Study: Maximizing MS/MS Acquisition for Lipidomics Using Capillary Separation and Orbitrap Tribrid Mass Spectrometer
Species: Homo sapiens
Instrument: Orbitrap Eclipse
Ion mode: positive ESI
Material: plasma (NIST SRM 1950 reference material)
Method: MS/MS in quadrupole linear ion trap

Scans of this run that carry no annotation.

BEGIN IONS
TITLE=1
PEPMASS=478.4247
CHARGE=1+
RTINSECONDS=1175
423.3070 100
367.1270 41
88.0650 41
123.1360 37
81.0670 36
94.9500 34
166.9890 26
148.8820 26
202.2190 24
461.3051 23
109.0470 23
239.9350 21
372.0140 20
227.1281 20
298.0731 20
69.0981 19
111.1260 19
334.7761 19
184.0860 19
97.1190 19
127.0340 19
299.9720 18
END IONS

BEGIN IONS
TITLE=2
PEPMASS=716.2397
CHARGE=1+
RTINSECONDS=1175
490.0350 100
534.0150 42
68.9751 19
212.2410 19
83.1051 16
238.2180 9
111.0611 6
74.0571 6
672.3361 5
END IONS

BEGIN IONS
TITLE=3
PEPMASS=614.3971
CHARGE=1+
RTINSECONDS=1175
474.3940 100
418.3541 77
361.1750 61
362.3550 52
417.3030 48
362.0051 48
370.4070 27
369.1740 25
284.2620 21
473.1681 19
371.3520 17
513.3600 17
598.3220 14
142.0330 13
597.4520 13
132.9971 10
283.1960 9
313.9861 9
473.7811 9
124.0990 9
357.2771 9
123.0371 8
END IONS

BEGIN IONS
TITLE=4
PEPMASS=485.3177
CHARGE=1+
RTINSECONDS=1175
429.2931 100
485.3240 34
373.2180 17
END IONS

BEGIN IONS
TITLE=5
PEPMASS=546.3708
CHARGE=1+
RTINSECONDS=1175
417.2961 100
473.3741 79
361.1310 71
74.0341 51
487.3141 44
104.0380 40
184.1120 37
528.2590 7
159.0890 7
133.0081 7
341.3610 6
291.1890 6
247.1011 6
409.4460 6
433.1931 5
146.9820 5
85.0771 5
417.9020 4
403.1590 4
END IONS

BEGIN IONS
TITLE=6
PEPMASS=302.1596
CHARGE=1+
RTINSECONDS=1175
99.0970 100
102.1391 22
202.1750 12
162.9920 11
57.0420 11
213.1081 11
125.1070 9
123.1430 7
283.9550 7
109.1231 6
82.9681 6
80.9450 6
93.0260 6
54.9500 5
161.8610 5
119.1190 5
67.0330 4
END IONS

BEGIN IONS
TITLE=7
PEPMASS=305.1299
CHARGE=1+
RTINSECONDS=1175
249.0421 100
57.0061 11
END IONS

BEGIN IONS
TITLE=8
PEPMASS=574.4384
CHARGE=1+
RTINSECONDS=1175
102.1251 100
103.1081 42
104.0950 11
158.8980 9
558.3701 8
476.1970 5
383.3630 5
475.3550 4
END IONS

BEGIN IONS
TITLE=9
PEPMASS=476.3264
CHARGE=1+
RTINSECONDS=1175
239.0811 100
299.0521 93
225.0500 90
221.0860 82
369.1560 80
381.3340 73
364.2021 71
295.1121 70
148.9620 64
363.2540 57
420.2761 52
167.0180 45
199.2130 23
281.1100 19
227.0490 18
117.1290 17
362.1700 15
355.0830 14
312.9560 13
419.2470 13
73.0351 12
339.3030 11
END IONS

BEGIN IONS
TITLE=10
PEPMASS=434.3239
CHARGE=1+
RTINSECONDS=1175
142.0771 100
293.2860 48
202.0480 38
118.9970 31
120.0480 26
123.1540 21
285.1091 20
184.1700 20
378.3260 19
416.3800 19
102.0881 18
88.0300 18
284.6871 18
84.0711 14
80.9900 14
121.0830 13
143.1541 12
85.0570 11
135.9980 10
124.0661 10
134.9850 9
203.1650 9
END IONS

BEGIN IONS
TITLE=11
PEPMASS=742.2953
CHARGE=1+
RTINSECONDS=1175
287.2770 100
286.3290 65
END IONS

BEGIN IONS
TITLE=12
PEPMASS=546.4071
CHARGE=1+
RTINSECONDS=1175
74.0841 100
418.2440 47
474.4260 38
361.1950 25
362.1931 23
104.1440 21
183.9650 18
529.3651 17
119.0320 14
473.3611 13
88.0950 12
488.2380 11
95.0520 8
123.0520 8
417.1070 8
305.3200 7
488.5640 7
491.4870 7
410.3921 7
146.8861 6
505.0730 6
184.9471 6
END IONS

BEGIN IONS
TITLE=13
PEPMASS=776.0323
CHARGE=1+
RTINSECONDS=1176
95.0910 100
580.9711 73
717.9561 72
141.9651 63
512.8771 61
470.7520 51
517.0790 49
386.6570 47
489.9660 44
428.7031 43
608.0820 33
545.1220 32
156.0500 29
358.7191 23
581.5361 22
594.0420 19
485.6680 18
565.9711 18
486.1031 18
513.2400 17
81.0850 17
544.7520 17
END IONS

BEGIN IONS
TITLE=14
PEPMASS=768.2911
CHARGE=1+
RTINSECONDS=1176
310.3401 100
184.0071 55
268.3290 33
312.1020 23
724.3930 14
467.4530 13
95.1180 12
80.9541 11
70.9031 11
109.1260 11
68.9680 9
485.8960 9
381.8980 6
486.3640 6
530.0400 5
102.0670 5
423.3520 5
131.0740 5
629.3330 5
378.4241 5
572.6451 5
524.4490 5
END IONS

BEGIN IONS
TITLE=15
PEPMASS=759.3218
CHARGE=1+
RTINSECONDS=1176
184.0710 100
287.3151 75
282.2071 73
743.2900 26
239.1570 16
95.0790 14
299.0110 12
81.0800 9
141.0380 9
301.0730 8
358.9250 7
185.0100 7
300.0640 6
360.8950 6
221.1891 6
97.1330 5
264.2260 5
123.0990 5
238.1880 5
71.0660 4
69.0000 4
225.0710 4
END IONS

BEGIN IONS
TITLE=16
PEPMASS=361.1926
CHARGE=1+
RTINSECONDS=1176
306.1031 100
250.0170 55
249.0300 32
305.1590 21
56.9411 9
END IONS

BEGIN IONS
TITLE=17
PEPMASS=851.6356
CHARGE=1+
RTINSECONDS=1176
368.3990 100
202.1340 25
651.5290 18
123.0720 9
284.1710 8
402.2360 7
394.4070 5
311.2930 4
END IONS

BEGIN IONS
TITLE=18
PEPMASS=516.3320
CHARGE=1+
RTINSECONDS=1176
102.0991 100
516.3370 45
119.0650 33
341.2501 23
481.3770 17
460.2621 16
404.2900 15
215.1180 15
473.3290 10
95.0820 8
403.1510 8
135.0410 8
87.0360 6
498.4370 5
202.9830 5
281.1911 5
88.1080 4
355.1641 4
348.1341 4
END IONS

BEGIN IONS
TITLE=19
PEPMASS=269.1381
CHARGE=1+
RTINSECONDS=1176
56.9851 100
98.9990 85
100.0370 69
54.9740 33
158.1921 17
43.0550 12
69.0050 12
88.0050 11
56.0030 10
83.0951 10
228.0080 10
57.9601 9
109.1060 8
110.0260 8
252.2200 8
67.0680 8
159.0771 7
252.9780 7
124.0140 6
225.1790 6
89.0700 6
211.1451 6
END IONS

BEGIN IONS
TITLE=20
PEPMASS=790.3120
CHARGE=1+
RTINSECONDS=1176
490.0950 100
534.0210 61
294.2680 44
772.3420 41
268.3181 33
68.9850 13
312.3051 8
184.0531 8
85.1190 7
728.3630 5
71.0330 5
688.2311 5
74.0451 5
702.2180 5
311.3651 5
98.1200 4
182.1611 4
END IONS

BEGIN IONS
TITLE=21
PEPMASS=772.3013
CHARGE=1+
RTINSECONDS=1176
490.0770 100
534.0380 42
268.3330 29
294.3091 23
97.1081 19
68.9781 16
184.0701 12
85.0851 7
73.9940 7
71.0760 6
728.3700 5
END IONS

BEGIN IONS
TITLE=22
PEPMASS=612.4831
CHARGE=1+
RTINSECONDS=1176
369.3971 100
368.4000 53
312.3420 9
311.3320 6
395.4400 5
124.1020 4
END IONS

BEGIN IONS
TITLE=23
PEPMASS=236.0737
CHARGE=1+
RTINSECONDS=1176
218.9680 100
140.9160 56
56.9780 44
95.0220 44
180.0520 38
58.0601 14
179.0471 14
104.0611 13
77.0000 11
55.9800 11
105.0230 9
133.0410 8
58.9651 7
148.1870 5
193.9390 5
102.0291 5
89.0751 4
END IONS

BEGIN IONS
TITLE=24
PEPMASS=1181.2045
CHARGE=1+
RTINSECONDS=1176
182.0730 100
243.0800 13
199.2021 13
126.0331 13
112.0370 9
703.1990 7
164.9660 5
225.1320 4
140.1111 4
END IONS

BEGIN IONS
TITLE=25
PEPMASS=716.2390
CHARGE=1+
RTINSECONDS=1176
489.9790 100
490.9780 97
534.0280 31
83.0330 31
535.0920 30
213.2321 23
511.9240 23
97.0870 23
69.0120 21
212.2040 20
385.8460 18
183.9841 17
673.3210 15
427.7520 12
238.1491 11
84.0421 10
239.2171 10
423.1450 10
73.9321 10
606.9641 10
469.7430 8
111.1340 8
END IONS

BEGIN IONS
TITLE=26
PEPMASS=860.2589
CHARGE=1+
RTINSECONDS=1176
282.3051 100
95.0731 14
109.1240 13
239.2610 11
81.0490 10
123.1251 10
97.0511 7
184.0180 7
221.2710 5
END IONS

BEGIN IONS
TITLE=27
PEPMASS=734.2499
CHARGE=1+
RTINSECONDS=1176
238.1871 100
184.0940 19
140.0930 17
168.1190 8
256.1620 8
112.0280 8
182.1220 7
154.0920 7
81.0400 7
210.0461 6
126.0410 5
716.2340 5
221.2291 5
84.0220 4
69.9901 4
END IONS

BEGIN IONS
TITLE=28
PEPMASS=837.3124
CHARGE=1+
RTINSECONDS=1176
95.0090 100
109.1071 99
80.9800 85
125.0421 69
280.1170 57
168.0971 50
437.4791 47
183.8020 43
152.0370 42
263.2471 40
111.1470 39
490.0721 33
689.5001 32
123.1340 32
534.1611 29
262.0681 28
386.7970 26
778.6190 26
72.9500 23
153.8910 22
634.4990 21
705.0660 21
END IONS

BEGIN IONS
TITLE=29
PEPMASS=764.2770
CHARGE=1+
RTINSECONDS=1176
184.0450 100
746.3260 92
102.1310 53
490.9241 42
472.4030 41
686.6600 39
187.0900 36
365.1071 35
490.4660 34
357.1070 32
640.5730 31
420.0681 29
81.0690 28
477.3531 27
418.9211 26
473.2180 25
363.3511 25
464.0481 24
201.0071 23
736.8350 22
704.5461 21
362.1400 21
END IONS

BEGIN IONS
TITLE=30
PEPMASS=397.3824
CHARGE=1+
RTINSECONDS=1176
57.0471 100
95.1320 84
85.1170 67
81.0490 53
69.0030 53
381.2610 52
370.7101 51
75.0970 51
71.0690 49
135.0190 45
137.0051 42
190.1871 39
111.0750 39
109.0620 38
380.3800 38
363.2721 36
83.0580 36
244.1451 33
218.2160 31
96.0761 30
147.1711 30
121.1000 27
END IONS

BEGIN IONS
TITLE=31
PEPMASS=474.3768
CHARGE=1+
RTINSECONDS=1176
362.2310 100
418.2690 48
361.2600 37
306.1671 10
417.3710 10
305.1430 7
74.0311 5
END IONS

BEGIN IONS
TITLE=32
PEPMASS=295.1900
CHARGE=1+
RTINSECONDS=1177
225.0681 100
91.0420 41
226.9810 17
72.9680 12
57.0251 9
221.0901 5
95.1000 4
END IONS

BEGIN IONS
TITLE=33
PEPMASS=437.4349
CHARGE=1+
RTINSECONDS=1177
69.0411 100
109.0520 86
83.0750 73
111.1390 69
123.1320 69
97.0691 67
151.0330 39
137.1561 36
81.0861 34
125.0270 30
56.9211 29
165.0190 27
85.0580 26
71.0140 25
381.3181 24
419.3411 18
191.1141 14
135.0811 11
149.1101 10
127.0301 10
55.0060 9
193.2450 9
END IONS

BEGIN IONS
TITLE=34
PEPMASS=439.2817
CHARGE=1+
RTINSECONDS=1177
340.3300 100
283.1590 22
300.2540 12
380.3340 12
102.0881 9
422.2440 8
202.0400 7
56.9560 7
85.1150 6
405.4410 6
71.0540 6
184.0330 5
423.3170 5
97.0060 5
68.9780 5
165.0800 5
109.0731 5
384.4280 4
88.9810 4
62.0250 4
356.3600 4
END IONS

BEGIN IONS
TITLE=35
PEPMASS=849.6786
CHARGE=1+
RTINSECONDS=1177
449.3980 100
184.0860 31
340.3481 23
423.5060 13
185.1230 12
423.1130 12
559.2090 9
666.5320 8
571.3190 6
769.4810 6
382.1880 6
644.2780 5
531.4401 5
123.1201 4
725.1220 4
107.0500 4
831.6130 4
813.2961 4
99.1180 4
505.2090 4
430.2840 4
END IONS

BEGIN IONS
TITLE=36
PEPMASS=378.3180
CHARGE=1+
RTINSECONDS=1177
286.2820 100
322.1300 24
266.0981 22
264.9890 16
56.8890 8
336.2580 7
321.1560 6
105.0130 5
END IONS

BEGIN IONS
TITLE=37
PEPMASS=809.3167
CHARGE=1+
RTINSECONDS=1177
184.1240 100
413.3510 97
419.2780 72
409.3420 34
408.4300 22
216.1981 21
123.1200 19
423.1390 19
97.0831 16
428.7200 16
604.1270 15
146.9751 15
80.9170 14
491.1530 14
185.0441 14
489.8701 14
419.7430 13
595.6660 13
138.1240 13
109.0481 12
112.0121 12
126.1200 11
END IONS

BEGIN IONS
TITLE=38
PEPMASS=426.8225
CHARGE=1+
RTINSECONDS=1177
326.8571 100
356.7760 60
202.0650 54
368.4180 37
123.0910 32
369.3281 29
311.3180 26
312.3150 25
326.2250 24
203.0320 16
384.8910 15
184.0950 13
124.1021 9
102.0440 8
81.0041 8
339.6930 8
370.8960 8
140.1040 7
145.0450 7
341.1251 6
384.4210 5
84.0611 4
END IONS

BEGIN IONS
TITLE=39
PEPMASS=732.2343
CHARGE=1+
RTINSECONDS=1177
254.1911 100
236.2160 56
210.1850 44
95.1131 44
81.1021 33
109.1141 28
97.0960 21
83.0321 16
68.9581 16
123.1291 15
137.1740 14
66.9570 13
111.0911 12
140.0591 10
111.9950 9
98.1031 8
154.1521 7
180.1741 6
219.0870 6
126.1011 6
151.0570 5
166.0530 4
END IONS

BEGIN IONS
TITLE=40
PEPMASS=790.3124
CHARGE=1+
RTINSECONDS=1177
490.0130 100
773.3990 75
491.0821 67
535.0120 55
534.0100 45
295.3040 44
269.3390 36
97.1041 28
83.0131 26
268.2701 22
69.0480 20
294.1681 15
184.0890 14
729.3310 13
111.1470 13
675.2451 11
98.1301 10
312.3641 10
112.0400 8
74.0420 8
140.1710 8
83.9861 8
END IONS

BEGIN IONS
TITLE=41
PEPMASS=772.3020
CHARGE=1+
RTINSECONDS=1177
490.0950 100
491.0660 69
533.9901 41
535.0140 33
269.3210 26
83.0940 26
97.0790 25
295.1660 24
68.9830 20
184.0350 19
268.2480 17
294.2580 13
111.0970 12
73.9771 12
98.0331 10
71.0591 10
729.3480 9
112.1221 8
85.0900 8
140.0770 7
239.1190 7
126.1071 7
END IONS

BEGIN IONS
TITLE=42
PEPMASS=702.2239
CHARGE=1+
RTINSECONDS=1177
490.0740 100
534.0370 36
198.1900 22
68.9990 20
83.0790 18
224.2231 11
111.1210 8
658.2490 7
73.9810 6
END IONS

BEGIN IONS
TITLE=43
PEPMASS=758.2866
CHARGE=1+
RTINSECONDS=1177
184.0571 100
299.0450 15
476.1560 11
520.0400 8
358.9510 8
415.1070 5
END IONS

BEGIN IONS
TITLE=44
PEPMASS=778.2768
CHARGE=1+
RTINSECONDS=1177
95.0590 100
490.1090 37
156.0201 35
184.0701 33
142.0480 16
155.1581 10
533.8160 10
607.9660 9
512.8370 9
73.9841 8
516.9830 8
544.9540 7
138.0970 7
581.0190 6
717.9080 5
144.0720 5
471.0000 5
470.6670 5
485.8540 4
109.0400 4
80.9051 4
END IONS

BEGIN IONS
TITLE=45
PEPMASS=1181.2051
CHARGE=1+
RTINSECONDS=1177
182.0800 100
183.1420 60
126.0331 22
243.1710 13
112.1280 12
200.1591 12
704.3110 9
199.0230 8
98.0130 8
244.1151 7
165.0981 7
127.0451 4
226.1391 4
END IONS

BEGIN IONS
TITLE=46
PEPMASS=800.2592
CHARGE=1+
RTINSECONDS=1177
656.0211 100
184.0560 34
570.0430 10
627.0980 8
584.1280 8
800.2670 5
368.3500 4
END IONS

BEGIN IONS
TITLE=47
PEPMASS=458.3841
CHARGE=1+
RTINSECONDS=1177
127.1581 100
181.0240 38
203.0670 34
233.1680 28
308.3060 26
402.2740 23
153.0130 20
199.1420 19
177.0780 18
109.1391 16
185.1490 12
71.0360 11
88.1030 9
121.0601 9
315.1630 8
401.1550 8
164.9850 7
311.2350 7
135.0890 6
101.9941 6
89.0240 5
159.0581 5
END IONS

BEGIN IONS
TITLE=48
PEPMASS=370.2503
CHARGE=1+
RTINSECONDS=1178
314.2450 100
299.1770 25
300.0251 20
149.0520 14
167.0201 12
355.2201 12
150.0190 9
168.1040 8
56.9761 7
258.0331 7
328.0951 6
308.3680 6
END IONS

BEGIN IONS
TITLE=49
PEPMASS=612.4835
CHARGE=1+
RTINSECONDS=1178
370.3590 100
369.3741 93
368.4020 45
123.0630 19
313.3230 12
312.3600 11
123.9901 9
133.0930 9
361.1641 8
311.2950 7
89.0651 6
102.0770 5
417.4930 5
81.0910 5
283.2750 5
145.1440 5
555.3190 4
299.2190 4
329.3511 4
END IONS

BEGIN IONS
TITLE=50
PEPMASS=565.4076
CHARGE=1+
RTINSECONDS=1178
104.0400 100
509.3950 23
409.2520 20
105.0431 19
184.0130 13
424.2480 6
491.2731 6
505.3930 5
125.0900 4
547.4440 4
85.9881 4
END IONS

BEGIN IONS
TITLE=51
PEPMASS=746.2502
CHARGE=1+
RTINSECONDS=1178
184.0200 100
268.1601 84
269.3110 80
687.4230 70
225.2301 49
250.1030 48
224.2650 47
94.9800 41
366.2360 36
68.9490 35
81.0210 35
111.1341 24
623.1720 24
251.1820 21
729.3591 21
347.2921 20
515.3800 20
123.0870 19
315.1880 19
313.2430 19
429.9180 19
419.4800 18
END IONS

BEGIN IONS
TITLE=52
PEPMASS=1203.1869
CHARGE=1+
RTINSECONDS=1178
553.1750 100
628.5200 92
594.6251 75
819.7150 72
822.3840 69
584.4941 58
451.1581 53
965.2460 49
919.1071 49
211.0150 48
355.0070 48
330.1520 48
718.3360 44
418.8720 43
614.7150 42
373.0520 40
750.6240 39
461.1870 39
674.1611 38
247.9260 36
737.1140 36
283.8890 35
END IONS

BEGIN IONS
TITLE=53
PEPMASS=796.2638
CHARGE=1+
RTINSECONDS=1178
613.5510 100
184.0310 98
227.1761 85
737.5811 44
95.0501 9
96.0210 8
146.8620 7
737.2170 7
613.0490 6
573.3410 5
491.3281 5
778.5090 5
184.9971 5
490.0291 5
71.0500 5
201.0750 5
689.3910 5
672.2680 4
END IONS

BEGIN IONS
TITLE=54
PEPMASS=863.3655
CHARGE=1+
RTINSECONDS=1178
74.0670 100
772.3760 50
534.0890 48
268.3130 35
490.0321 35
845.2101 21
634.9410 17
294.3110 16
311.1750 16
102.0530 15
184.0881 15
556.2541 13
465.6560 12
75.0571 11
164.8831 11
85.0520 11
858.4180 11
591.0480 11
323.2480 10
431.4120 10
564.9910 9
282.2490 9
END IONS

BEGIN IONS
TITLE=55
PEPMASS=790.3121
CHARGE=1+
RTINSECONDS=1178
184.0080 100
490.0400 67
774.3641 54
491.1010 49
535.0490 43
535.9570 28
269.2700 27
68.9950 22
533.8960 19
492.0930 17
98.0120 17
83.0270 16
270.3400 15
84.0361 15
185.1540 15
476.1220 13
295.1451 12
85.0080 12
99.0091 12
97.1170 11
520.0370 11
95.0370 11
END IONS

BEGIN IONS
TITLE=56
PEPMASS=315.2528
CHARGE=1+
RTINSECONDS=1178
315.2560 100
139.0891 89
203.0851 83
121.1040 47
56.9961 38
70.9771 33
149.0500 32
91.1001 26
81.0660 25
97.0950 22
185.0760 22
111.0200 19
69.0620 16
226.1350 14
107.0640 11
159.0141 10
187.1840 10
150.9471 9
95.0471 9
157.0830 8
297.2960 8
173.1021 8
END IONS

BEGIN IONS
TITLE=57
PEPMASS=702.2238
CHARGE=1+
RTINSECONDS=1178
490.1010 100
491.1000 81
184.0341 36
534.9520 32
68.9471 30
83.0580 30
534.1010 27
199.2431 25
97.0441 19
225.1640 17
182.0500 14
112.1140 10
659.4790 9
73.9951 9
140.0380 8
70.0000 8
355.2630 7
243.1431 7
98.0370 7
356.1920 6
685.5641 6
126.0960 5
END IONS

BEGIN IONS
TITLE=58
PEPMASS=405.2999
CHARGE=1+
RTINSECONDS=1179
149.0020 100
71.0180 66
57.0030 41
85.1040 21
162.9160 17
363.2120 14
298.0910 10
109.1140 8
387.3611 8
293.0190 7
113.1290 6
97.0791 6
349.3280 5
167.1000 5
239.9571 5
80.9730 4
226.8580 4
135.0450 4
123.1030 4
228.0320 4
END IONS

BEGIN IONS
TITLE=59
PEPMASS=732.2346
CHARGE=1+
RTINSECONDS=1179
255.2440 100
254.2060 72
95.0300 63
184.0670 63
237.1330 60
236.1740 37
123.0960 32
97.0360 27
66.9850 26
96.1051 26
69.0351 25
97.9610 24
124.0680 22
138.1481 19
112.0220 18
110.0741 14
140.1551 13
83.0740 13
137.1240 12
84.0861 11
126.0791 10
151.0321 8
END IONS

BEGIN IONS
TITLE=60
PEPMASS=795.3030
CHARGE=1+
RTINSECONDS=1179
95.1170 100
184.0190 56
156.1400 44
490.2600 36
612.5931 35
123.0801 21
201.2451 20
102.0781 20
467.1041 17
86.0030 15
736.4960 13
533.9731 13
100.1211 12
569.3280 12
377.3920 11
282.0790 11
762.7070 11
395.0930 10
455.1600 10
661.2640 10
639.4190 10
489.7250 10
END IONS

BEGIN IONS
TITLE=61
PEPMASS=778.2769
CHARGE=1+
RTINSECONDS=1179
95.1250 100
744.1281 74
490.0351 72
533.9850 52
156.0290 49
141.9370 48
184.0270 47
719.5210 43
96.0680 40
719.0171 39
581.8921 35
512.9020 30
490.8490 28
266.0920 26
545.6400 25
379.3590 23
489.5930 22
534.9330 21
596.5771 20
111.0960 19
744.5470 18
609.0030 17
END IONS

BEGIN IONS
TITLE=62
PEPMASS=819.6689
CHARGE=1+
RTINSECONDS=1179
419.4260 100
183.9940 26
263.1420 5
423.1850 5
END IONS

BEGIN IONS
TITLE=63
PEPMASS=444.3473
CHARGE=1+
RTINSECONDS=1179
203.0630 100
185.1190 29
139.1021 15
71.0571 13
56.9561 8
121.1571 5
END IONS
